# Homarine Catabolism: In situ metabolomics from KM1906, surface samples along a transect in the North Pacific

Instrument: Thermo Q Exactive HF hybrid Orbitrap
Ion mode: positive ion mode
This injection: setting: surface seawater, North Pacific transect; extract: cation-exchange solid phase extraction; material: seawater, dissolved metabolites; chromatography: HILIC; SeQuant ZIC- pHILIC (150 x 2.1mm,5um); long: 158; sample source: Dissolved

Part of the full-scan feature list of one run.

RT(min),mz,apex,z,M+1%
2.24,141.091,7.6e4,-,-
2.24,421.093,7.6e4,-,-
2.24,196.097,7.4e4,-,-
2.24,210.113,7.3e4,-,-
2.24,220.154,7.2e4,-,-
2.24,172.039,7.1e4,-,-
2.24,133.086,7.1e4,-,-
2.24,346.175,6.9e4,-,-
2.24,192.102,6.9e4,-,-
2.24,204.123,6.8e4,-,-
2.24,229.118,6.7e4,-,-
2.24,264.181,6.7e4,-,-
2.24,212.128,6.6e4,-,-
2.24,216.123,6.5e4,-,-
2.24,181.097,6.2e4,-,-
2.24,127.087,6.0e4,-,-
2.24,237.066,5.8e4,-,-
2.24,265.061,5.7e4,-,-
2.24,209.129,5.2e4,-,-
2.24,251.139,5.2e4,-,-
2.24,211.108,5.0e4,-,-
2.24,252.123,5.0e4,-,-
2.24,237.123,4.8e4,-,-
2.24,222.113,4.7e4,-,-
2.24,236.092,4.6e4,-,-
2.24,266.139,4.3e4,-,-
2.24,178.086,4.3e4,-,-
2.24,201.112,4.2e4,-,-
2.24,173.117,4.2e4,-,-
2.24,199.097,4.1e4,-,-
2.24,218.139,3.8e4,-,-
2.24,271.996,3.7e4,-,-
2.24,193.096,3.6e4,-,-
2.24,265.155,3.6e4,-,-
2.24,254.139,3.6e4,-,-
2.24,128.071,3.5e4,-,-
2.24,238.144,3.5e4,-,-
2.24,138.066,3.5e4,-,-
2.24,164.071,3.4e4,-,-
2.24,129.091,3.3e4,-,-
2.24,195.088,3.3e4,-,-
2.24,203.045,3.3e4,-,-
2.24,267.076,3.3e4,-,-
2.24,225.123,3.1e4,-,-
2.24,170.154,3.1e4,-,-
2.24,249.123,3.0e4,-,-
2.24,207.113,3.0e4,-,-
2.24,117.111,3.0e4,-,-
2.24,114.105,2.7e4,-,-
2.25,248.164,8.5e4,-,-
2.25,157.086,7.9e4,-,-
2.25,215.045,7.8e4,-,-
2.25,202.144,7.8e4,-,-
2.25,194.045,7.0e4,-,-
2.25,256.166,7.0e4,-,-
2.25,82.066,6.6e4,-,-
2.25,142.086,6.0e4,-,-
2.25,149.071,5.2e4,-,-
2.25,199.050,5.1e4,-,-
2.25,255.076,4.9e4,-,-
2.25,155.082,4.5e4,-,-
2.25,315.158,4.4e4,-,-
2.25,224.128,4.3e4,-,-
2.25,173.129,4.3e4,-,-
2.25,125.082,3.7e4,-,-
2.25,230.045,3.5e4,-,-
2.25,347.180,3.4e4,-,-
2.25,138.085,3.2e4,-,-
2.25,83.050,3.2e4,-,-
2.25,236.128,3.2e4,-,-
2.25,316.285,3.1e4,-,-
2.25,316.164,3.0e4,-,-
2.25,227.503,2.5e4,-,-
2.25,153.077,2.4e4,-,-
2.27,184.181,8.3e4,-,-
2.27,315.301,7.7e4,-,-
2.27,280.175,5.1e4,-,-
2.27,328.164,4.8e4,-,-
2.27,191.084,4.5e4,-,-
2.27,158.081,3.6e4,-,-
2.27,191.111,3.4e4,-,-
2.27,173.081,3.3e4,-,-
2.28,139.018,5.5e4,-,-
2.30,166.050,4.1e4,-,-
2.30,97.992,3.4e4,-,-
2.30,212.033,3.1e4,-,-
2.30,88.096,2.4e4,-,-
2.31,147.080,2.4e4,-,-
2.31,234.918,2.3e4,-,-
2.31,162.984,1.8e4,-,-
2.31,356.881,1.8e4,-,-
2.33,360.180,1.8e4,-,-
2.35,132.121,2.9e4,-,-
2.35,216.095,2.4e4,-,-
2.35,219.047,2.0e4,-,-
2.35,330.264,1.6e4,-,-
2.35,166.975,1.5e4,-,-
2.36,401.887,1.9e4,-,-
2.36,182.081,1.8e4,-,-
2.36,188.027,1.7e4,-,-
